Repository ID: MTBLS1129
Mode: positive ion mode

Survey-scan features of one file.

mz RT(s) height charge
316.248 278 7.4e3 -
250.177 279 1.3e4 1
242.104 279 2.5e3 -
301.075 280 4.0e3 -
279.092 280 1.1e4 -
362.192 280 5.5e3 -
82.014 281 4.3e3 -
231.907 281 6.4e3 -
271.188 282 1.3e4 1
56.966 282 3.1e3 -
289.188 282 2.6e3 -
365.170 282 2.5e3 -
245.917 282 2.5e3 -
204.886 282 2.1e3 -
247.176 283 2.6e3 -
288.916 283 2.2e3 -
344.213 283 5.4e3 1
90.507 283 4.3e3 -
282.903 284 4.3e3 -
308.125 284 6.6e3 1
270.171 284 2.6e3 -
270.168 284 3.0e3 -
299.896 284 2.2e3 -
185.114 285 4.1e3 -
245.914 285 2.5e3 -
156.041 285 5.9e3 2
255.010 285 2.3e3 -
165.046 286 4.0e3 -
236.999 286 3.7e3 -
278.027 286 2.2e3 -
243.101 286 2.4e3 -
96.961 287 3.0e3 -
359.289 287 8.3e3 1
185.022 287 5.2e3 -
147.035 287 3.2e3 -
206.189 287 2.7e3 -
257.975 288 5.2e3 -
272.936 289 1.0e4 -
353.156 290 4.7e3 -
272.933 290 1.1e4 -
240.968 290 2.2e3 -
633.257 290 4.3e3 1
274.965 290 2.5e3 -
217.104 290 2.5e3 -
309.130 292 9.7e3 1
365.279 292 2.8e3 -
274.968 292 2.3e3 -
240.965 292 2.1e3 -
255.157 292 5.1e3 -
365.275 292 2.9e3 -
245.917 292 2.3e3 -
288.923 292 2.2e3 -
247.894 293 3.3e3 1
274.965 293 2.6e3 -
231.907 293 7.0e3 -
126.989 294 5.0e3 -
350.139 294 4.2e3 -
414.299 294 6.2e3 1
171.138 294 4.1e3 -
256.263 295 3.8e3 -
229.142 295 2.8e3 -
171.992 295 5.2e3 -
204.890 295 2.4e3 -
185.115 296 4.1e3 -
301.283 296 2.2e3 -
231.250 296 3.9e3 -
318.299 297 5.1e3 1
177.953 297 2.3e3 -
239.969 297 1.1e4 -
344.873 298 3.6e3 -
272.933 298 9.6e3 -
344.218 298 3.1e3 -
700.129 298 5.6e3 1
684.164 298 4.1e3 1
614.182 299 1.1e4 1
616.431 299 8.2e3 -
357.082 299 4.5e3 2
217.107 299 2.4e3 -
245.077 299 5.7e3 -
348.078 299 3.6e3 -
247.894 299 3.5e3 -
149.023 299 2.9e3 -
288.923 299 2.4e3 -
385.304 299 1.1e4 1
358.228 299 4.6e3 -
288.291 300 8.6e3 1
169.977 300 3.9e3 -
782.572 300 2.1e3 -
271.916 300 2.1e3 -
318.878 301 1.2e4 -
316.055 301 1.2e4 -
188.918 301 1.1e4 -
231.910 301 8.2e3 -
151.035 301 7.3e3 -
336.570 301 3.9e3 -
200.939 301 2.5e3 -
182.985 301 2.2e3 -
126.102 301 2.8e3 -
229.139 302 3.0e3 -
297.875 302 2.8e3 -
272.257 303 8.8e3 -
254.246 303 6.2e3 -
261.110 303 3.6e3 -
260.238 304 4.1e3 -
216.950 304 3.2e3 -
282.903 304 4.8e3 -
247.891 305 3.3e3 -
274.273 305 3.7e3 -
288.920 305 2.5e3 -
245.914 305 2.4e3 -
257.979 306 5.4e3 -
272.936 306 1.0e4 -
491.228 306 4.7e3 -
215.158 307 1.2e4 -
443.233 307 7.7e3 1
231.910 307 6.3e3 -
318.107 307 5.3e3 -
493.230 307 3.3e3 -
535.206 307 2.7e3 -
256.954 307 4.5e3 -
537.204 307 2.7e3 -
320.105 307 2.6e3 -
752.557 307 3.2e3 -
231.907 308 6.7e3 -
329.227 308 2.5e3 -
261.110 309 4.1e3 -
245.917 309 2.6e3 -
137.987 309 3.9e3 -
168.023 309 3.2e3 -
247.891 309 3.3e3 -
439.193 309 2.8e3 -
327.009 310 4.0e3 -
350.988 310 6.1e3 -
219.898 310 5.7e3 -
251.000 310 3.7e3 -
229.142 310 3.0e3 -
274.965 310 2.5e3 -
475.242 310 2.4e3 -
177.954 310 2.2e3 -
348.988 310 6.5e3 -
348.214 310 5.5e3 -
260.925 310 5.2e3 -
282.907 310 4.2e3 -
329.004 310 3.6e3 -
240.968 310 2.3e3 -
352.982 310 2.1e3 -
387.324 310 2.1e3 -
328.141 311 8.0e3 -
214.252 311 1.0e4 1
437.179 311 3.7e3 -
288.920 312 2.4e3 -
278.027 312 2.1e3 -
217.104 312 2.8e3 -
256.299 313 7.1e3 -
288.291 313 4.6e3 1
272.936 314 9.8e3 -
228.267 315 4.7e3 1
372.242 316 2.4e3 -
238.216 317 6.2e3 -
272.933 317 9.7e3 -
231.910 317 6.0e3 -
217.104 317 3.0e3 -
331.844 317 2.5e3 -
282.903 317 4.7e3 -
255.010 317 2.1e3 -
260.238 318 2.5e3 -
274.968 318 2.3e3 -
279.092 318 7.9e3 -
257.979 318 5.1e3 -
245.914 318 2.4e3 -
240.968 319 2.1e3 -
176.972 319 4.1e3 -
174.127 320 4.7e3 -
236.999 320 3.0e3 -
209.190 320 5.6e3 1
311.153 320 2.3e3 -
213.138 321 2.8e3 -
413.154 321 1.4e4 1
168.028 321 3.4e3 -
771.370 321 2.5e3 -
409.301 321 2.1e3 -
167.551 322 3.0e3 -
242.282 322 2.9e3 -
288.916 322 2.5e3 -
324.233 322 5.1e3 1
208.943 322 6.2e3 1
158.961 323 1.2e4 -
146.979 323 2.7e3 -
272.933 323 1.0e4 -
274.968 323 2.2e3 -
229.945 323 2.1e3 -
257.979 324 4.6e3 -
282.907 324 4.5e3 -
247.891 324 3.4e3 -
453.168 325 7.4e3 1
415.211 325 7.2e3 1
245.917 325 2.4e3 -
229.942 325 2.2e3 -
514.319 325 4.7e3 -
168.024 325 3.2e3 -
